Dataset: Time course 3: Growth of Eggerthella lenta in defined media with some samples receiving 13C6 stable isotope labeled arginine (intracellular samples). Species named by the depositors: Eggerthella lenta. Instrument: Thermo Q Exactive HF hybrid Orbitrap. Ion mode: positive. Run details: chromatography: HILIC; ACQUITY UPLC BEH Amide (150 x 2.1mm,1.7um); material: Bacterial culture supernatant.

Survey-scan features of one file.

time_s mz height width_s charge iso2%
68 128.0707 2.2e5 12 - -
68 141.9272 1.9e5 15 - -
68 318.9077 1.8e5 2 - -
68 131.9744 1.8e5 6 - -
68 170.1176 1.7e5 6 - -
68 113.0710 1.1e5 11 - -
68 141.9998 8.4e4 13 - -
69 115.0867 2.9e5 14 - -
69 86.0601 2.4e5 9 - -
69 166.0978 2.2e5 4 - -
69 127.1231 6.4e4 4 - -
69 120.0809 2.4e5 11 - -
69 150.0585 9.7e4 5 - -
70 192.1383 2.6e5 90 - -
70 235.9135 1.5e5 8 - -
70 127.9795 1.4e5 7 - -
70 214.0672 3.0e5 3 - -
70 74.0602 1.8e5 27 - -
70 233.9150 1.7e5 8 - -
70 182.9394 1.5e5 14 - -
70 141.9702 1.3e5 9 - -
70 173.9850 9.0e4 7 - -
70 512.7271 6.7e4 5 - -
71 131.9299 2.9e5 9 - -
71 378.8133 2.7e5 7 - -
71 276.8972 1.5e5 14 - -
71 214.0599 1.3e5 14 - -
71 247.8645 1.1e5 7 - -
71 121.0397 7.1e4 6 - -
72 363.7900 1.2e5 7 - -
72 158.1654 5.6e4 3 - -
72 88.0951 5.2e4 3 - -
72 108.0809 2.4e5 3 - -
72 130.9666 2.2e5 14 - -
72 174.9533 2.1e5 11 - -
72 196.1799 2.0e5 9 - -
72 201.9761 1.1e5 8 - -
72 82.2289 6.4e4 7 - -
72 182.9694 1.4e5 6 - -
72 213.2082 1.3e5 5 - -
72 197.9800 1.2e5 7 - -
72 183.0323 1.1e5 5 - -
72 141.9715 1.1e5 6 - -
72 331.9157 1.1e5 12 - -
72 297.9174 9.6e4 5 - -
72 99.0918 8.5e4 13 - -
72 151.1313 7.5e4 15 - -
72 112.0758 7.2e4 25 - -
72 88.9685 6.9e4 6 - -
72 301.9132 6.4e4 3 - -
72 117.1023 5.7e4 11 - -
73 318.8868 2.7e5 7 - -
73 125.9724 2.5e5 14 - -
73 97.5145 2.2e5 5 - -
73 112.0180 1.7e5 9 - -
73 400.8458 1.5e5 5 - -
73 287.9079 1.4e5 4 - -
73 110.5219 1.4e5 5 - -
73 404.8164 1.4e5 8 - -
73 115.9794 1.4e5 9 - -
73 302.9163 1.3e5 6 - -
73 140.9667 1.2e5 6 - -
73 176.9597 1.1e5 5 - -
73 337.1211 1.0e5 8 - -
73 174.1279 1.0e5 22 - -
73 368.7938 9.2e4 7 - -
73 259.8942 9.0e4 7 - -
73 361.8198 8.8e4 5 - -
73 390.8377 7.9e4 7 - -
73 463.7262 7.1e4 3 - -
73 199.0010 6.7e4 5 - -
73 376.8183 6.5e4 4 - -
73 218.1535 6.0e4 4 - -
73 182.0220 4.6e4 4 - -
74 336.8031 1.5e5 6 - -
74 582.6580 1.2e5 9 - -
74 503.7538 9.9e4 6 - -
74 320.8841 8.9e4 6 - -
74 109.0225 8.7e4 12 - -
74 283.8982 7.8e4 5 - -
74 481.7250 6.7e4 4 - -
74 642.6254 4.7e4 4 - -
74 99.0139 2.4e5 4 - -
74 226.0124 1.7e5 17 - -
74 77.9989 1.4e5 5 - -
74 98.0137 1.2e5 6 - -
74 190.9787 1.1e5 17 - -
74 177.9801 1.0e5 9 - -
74 209.9459 8.7e4 26 - -
74 396.7699 7.5e4 3 - -
74 90.5071 6.8e4 7 - -
74 505.7497 2.6e5 7 1 -
74 163.9907 2.4e5 5 - -
74 153.1469 6.9e4 10 - -
74 139.9928 5.4e4 4 - -
74 137.9985 4.8e4 6 - -
75 160.9730 2.3e5 5 - -
75 341.9241 2.0e5 23 - -
75 184.9894 1.9e5 3 - -
75 141.9672 1.9e5 18 - -
75 437.7963 1.8e5 5 - -
75 182.9979 1.7e5 19 - -
75 169.9774 1.3e5 14 - -
75 328.8928 1.2e5 7 - -
75 181.1390 1.1e5 14 - -
75 319.7935 9.8e4 7 - -
75 222.2052 9.8e4 22 - -
75 300.9206 8.4e4 5 - -
75 409.8207 7.4e4 6 - -
75 114.1108 7.3e4 34 - -
75 117.9596 6.9e4 14 - -
75 143.1262 6.9e4 20 - -
75 125.1156 6.8e4 13 - -
75 93.0739 6.2e4 29 - -
75 180.0223 5.0e4 3 - -
75 170.1543 4.7e4 5 - -
76 247.2169 2.0e5 15 - -
76 262.8777 6.7e4 3 - -
77 223.2165 8.9e4 21 - -
77 168.9198 5.7e4 6 - -
77 292.2753 5.1e4 4 - -
78 146.9874 1.1e5 23 - -
78 170.1736 1.1e5 11 - -
78 140.9667 1.1e5 6 - -
78 219.1853 8.7e4 21 - -
78 114.9352 6.2e4 3 - -
78 249.2326 5.3e4 5 - -
78 135.1144 4.9e4 5 - -
78 212.2121 3.0e5 30 - -
78 266.2593 1.7e5 17 - -
78 74.1087 1.3e5 4 - -
78 171.1856 9.6e4 12 - -
78 160.1333 8.2e4 21 - -
78 290.2592 7.7e4 10 - -
78 254.2232 7.1e4 41 - -
79 214.1501 3.1e5 5 - -
79 307.2860 6.7e4 4 - -
79 74.1026 4.9e4 5 - -
79 196.1889 1.3e5 16 - -
79 264.2439 1.3e5 23 - -
79 214.1194 9.0e4 8 - -
80 196.1615 2.2e5 6 - -
80 214.0639 1.5e5 5 - -
80 194.1735 1.4e5 26 - -
80 228.0082 7.5e4 10 - -
80 339.1369 1.1e5 2 - -
80 214.1238 1.0e5 6 - -
80 228.1051 7.7e4 11 - -
80 539.7250 6.2e4 9 - -
80 167.0896 5.6e4 9 - -
80 180.1746 5.5e4 6 - -
80 119.0715 5.3e4 16 - -
80 213.0774 5.1e4 4 - -
81 99.0138 1.4e5 5 - -
81 234.1152 8.6e4 25 - -
81 287.1793 3.7e4 10 - -
81 186.1684 1.1e5 22 - -
81 214.0466 7.9e4 6 - -
81 220.1703 7.2e4 60 - -
81 176.1438 6.3e4 8 - -
81 330.3007 5.4e4 5 - -
82 196.1803 2.4e5 14 - -
82 211.1804 2.0e5 33 - -
82 213.1969 1.5e5 33 - -
82 184.9894 1.4e5 3 - -
82 408.7878 1.0e5 16 - -
82 198.1958 8.9e4 3 - -
82 200.0744 5.6e4 16 - -
82 214.9728 2.1e5 3 - -
82 195.9936 1.5e5 32 - -
82 99.0999 1.1e5 30 - -
82 183.0007 9.1e4 14 - -
82 157.1701 7.2e4 33 - -
82 159.0267 7.0e4 9 - -
82 217.0979 6.7e4 9 - -
82 184.5399 6.5e4 5 - -
82 99.0555 5.2e4 6 - -
82 391.7965 4.9e4 4 - -
82 156.1021 4.4e4 2 - -
83 196.1546 1.1e5 14 - -
83 162.1491 4.2e4 4 - -
83 127.1230 6.9e4 45 - -
83 99.9691 6.3e4 2 - -
83 309.3017 4.1e4 8 - -
84 214.9777 1.0e5 8 - -
84 140.9668 9.8e4 7 - -
84 237.1961 7.0e4 10 - -
84 232.1134 5.3e4 5 - -
84 110.0966 4.7e4 7 - -
84 143.0897 4.5e4 4 - -
84 437.8157 3.8e4 4 - -
85 158.0241 1.0e5 3 - -
85 313.1441 8.6e4 19 - -
85 221.9937 5.1e4 7 - -
85 198.1493 1.6e5 3 - -
85 170.1543 5.1e4 5 - -
85 437.1785 4.4e4 10 - -
85 540.7242 4.3e4 4 - -
86 142.0038 1.9e5 2 - -
86 216.1598 1.5e5 3 - -
86 214.1432 1.4e5 4 - -
86 108.5176 7.6e4 12 - -
86 109.0225 6.4e4 6 - -
86 168.9198 4.9e4 3 - -
86 276.8973 4.8e4 12 - -
86 98.0137 4.6e4 3 - -
86 99.9691 6.8e4 3 - -
86 156.1021 5.4e4 3 - -
86 218.0911 5.3e4 10 - -
87 214.0670 2.2e5 8 - -
87 87.0041 8.5e4 16 - -
87 80.0496 7.4e4 8 - -
87 217.0979 6.8e4 5 - -
87 110.0602 5.5e4 14 - -
87 161.9734 5.2e4 13 - -
88 112.9559 2.8e5 35 - -
88 196.1799 2.1e5 7 - -
88 215.1049 1.3e5 7 - -
88 272.2949 1.1e5 31 - -
88 99.0137 9.9e4 3 - -
88 150.0585 7.8e4 15 - -
88 184.5399 7.0e4 13 - -
88 197.1661 5.6e4 19 - -
88 105.0699 4.5e4 3 - -
88 82.2276 3.9e4 3 - -
88 214.1122 2.8e5 3 - -
88 133.1055 2.2e5 44 - -
88 115.9642 1.7e5 10 - -
88 224.9884 1.5e5 16 - -
88 236.2125 1.3e5 33 - -
88 89.0598 9.9e4 13 - -
88 99.9692 9.2e4 5 - -
88 228.0082 7.2e4 4 - -
88 281.2699 6.2e4 15 - -
88 277.8603 5.8e4 5 - -
88 119.9753 5.5e4 7 - -
88 393.7950 5.1e4 4 - -
88 164.1072 4.7e4 8 - -
88 125.0905 4.4e4 12 - -
88 88.9685 4.1e4 8 - -
89 390.7973 5.9e4 6 - -
89 167.0897 5.4e4 22 - -
89 184.1335 1.6e5 4 - -
89 184.9894 1.3e5 7 - -
89 183.0322 8.6e4 9 - -
89 140.9666 7.7e4 3 - -
89 202.1434 7.4e4 4 - -
89 196.2219 6.4e4 7 - -
89 536.7276 6.2e4 28 - -
89 99.0554 5.8e4 9 - -
89 355.8766 5.3e4 8 - -
89 178.9906 5.3e4 3 - -
89 390.8376 4.8e4 6 - -
89 290.2591 4.6e4 9 - -
89 239.2127 4.6e4 5 - -
89 360.8205 3.9e4 6 - -
89 148.0983 3.2e4 5 - -
90 182.9696 8.9e4 12 - -
90 233.1215 7.4e4 8 - -
90 90.5071 6.7e4 46 - -
90 158.9981 5.0e4 5 - -
90 198.1768 2.6e5 6 - -
90 214.1331 7.9e4 5 - -
90 309.8954 6.4e4 35 - -
90 241.2281 5.7e4 6 - -
90 75.1024 5.3e4 2 - -
90 135.1144 5.2e4 19 - -
90 129.1023 5.2e4 5 - -
90 140.9516 4.3e4 6 - -
90 144.9717 4.2e4 3 - -
91 74.0847 1.3e5 15 - -
91 217.0980 8.8e4 5 - -
91 209.1838 7.9e4 40 - -
91 228.1050 5.7e4 5 - -
91 201.9763 4.8e4 5 - -
91 137.9644 4.3e4 4 - -
91 101.1156 4.0e4 5 - -
91 142.0040 2.3e5 65 - -
91 437.1786 4.1e4 6 - -
92 140.9667 9.3e4 3 - -
92 183.0008 6.9e4 5 - -
92 316.7972 4.4e4 4 - -
92 196.1800 2.1e5 7 - -
92 144.9889 1.9e5 43 - -
92 153.1388 1.1e5 32 - -
92 197.1678 9.8e4 11 - -
92 214.1193 8.5e4 3 - -
92 119.9753 4.5e4 6 - -
93 99.9691 1.0e5 4 - -
93 208.1699 5.4e4 10 - -
93 219.0483 4.4e4 5 - -
93 128.9631 3.8e4 6 - -
93 133.9270 5.7e4 15 - -
93 162.1491 4.9e4 4 - -
94 109.0225 7.7e4 4 - -
94 196.2217 6.4e4 13 - -
94 343.2121 4.1e4 5 - -
95 314.2174 7.9e4 8 - -
95 302.2693 1.4e5 18 - -
95 182.9706 1.1e5 9 - -
95 182.9399 1.0e5 36 - -
95 141.9695 9.3e4 7 - -
95 196.1191 8.2e4 44 - -
95 231.1302 7.0e4 5 - -
95 91.0544 7.0e4 21 - -
95 296.1706 6.8e4 2 - -
95 98.5142 5.4e4 3 - -
95 84.0445 5.3e4 46 - -
95 293.8828 5.2e4 7 - -
95 390.8373 5.0e4 7 - -
95 122.9642 4.9e4 4 - -
95 461.2726 4.8e4 4 - -
95 187.0169 4.6e4 3 - -
95 103.9578 4.5e4 5 - -
95 140.9666 7.1e4 5 - -
95 177.9801 4.6e4 7 - -
95 182.0220 4.0e4 7 - -
95 200.0743 3.7e4 3 - -
96 194.1181 5.2e4 6 - -
96 206.1653 4.6e4 5 - -
96 137.9986 4.6e4 4 - -
96 119.0716 4.5e4 9 - -
97 188.1285 2.6e5 3 - -
97 144.9759 1.5e5 12 - -
97 233.1865 1.2e5 3 - -
97 449.8144 7.3e4 28 - -
97 336.8030 5.0e4 10 - -
97 432.2378 4.2e4 7 - -
97 168.1516 3.9e4 7 - -
97 172.1528 9.3e4 29 - -
97 153.1023 5.3e4 11 - -
97 222.1848 3.6e4 4 - -
98 196.1804 2.2e5 26 - -
98 354.9323 1.5e5 67 - -
98 99.9692 9.1e4 7 - -
98 198.1960 8.8e4 15 - -
98 136.0758 6.2e4 24 - -
98 155.1545 5.9e4 52 - -
98 206.0668 5.0e4 8 - -
98 394.7933 4.8e4 7 - -
98 109.0762 4.7e4 4 - -
98 178.9906 4.2e4 4 - -
98 211.1944 3.4e4 4 - -
98 214.1191 9.2e4 6 - -
98 97.9727 7.1e4 6 - -
98 221.9937 4.8e4 12 - -
98 363.7897 4.3e4 6 - -
99 139.9924 4.6e4 12 - -
99 195.1233 2.1e5 9 - -
99 99.0137 1.1e5 5 - -
99 117.9596 6.5e4 18 - -
99 239.2319 4.2e4 10 - -
99 74.2761 3.7e4 5 - -
99 182.2917 3.4e4 5 - -
100 214.0296 2.7e5 3 - -
100 200.1917 1.1e5 53 - -
100 140.9667 6.9e4 4 - -
100 437.1786 3.9e4 7 - -
100 74.0940 2.3e5 8 - -
100 137.1075 1.2e5 50 - -
100 74.1087 9.7e4 6 - -
100 196.1836 8.2e4 5 - -
100 214.0571 7.0e4 4 - -
100 144.9910 6.2e4 3 - -
100 105.0699 5.1e4 16 - -
100 111.0554 4.5e4 3 - -
101 214.1492 2.9e5 5 - -
101 182.9758 2.7e5 47 - -
101 89.5068 2.6e5 19 - -
101 198.1769 2.5e5 8 - -
101 213.2071 8.4e4 4 - -
101 196.1524 8.2e4 23 - -
101 331.9167 6.6e4 41 - -
101 228.2322 6.4e4 24 - -
101 144.9715 4.8e4 4 - -
102 151.0967 7.2e4 8 - -
102 241.2280 5.5e4 11 - -
102 142.9847 4.7e4 9 - -
102 197.1677 1.0e5 13 - -
102 218.0912 4.2e4 4 - -
103 284.2070 5.9e4 10 - -
103 332.3161 1.7e5 18 - -
103 197.1679 8.9e4 9 - -
103 140.9668 7.7e4 4 - -
103 99.9691 7.4e4 4 - -
103 91.0543 5.3e4 30 - -
103 176.1438 5.0e4 20 - -
103 183.9621 4.3e4 4 - -
103 109.0762 4.0e4 3 - -
104 182.0222 6.0e4 3 - -
104 111.9845 1.0e5 16 - -
104 136.0217 6.3e4 34 - -
104 99.9481 6.2e4 31 - -
104 88.9685 5.6e4 5 - -
104 316.7972 5.0e4 11 - -
104 164.1072 4.4e4 11 - -
104 437.7959 3.4e4 3 - -
105 174.1127 9.5e4 4 - -
105 284.1788 4.0e4 3 - -
105 156.1021 1.8e5 4 - -
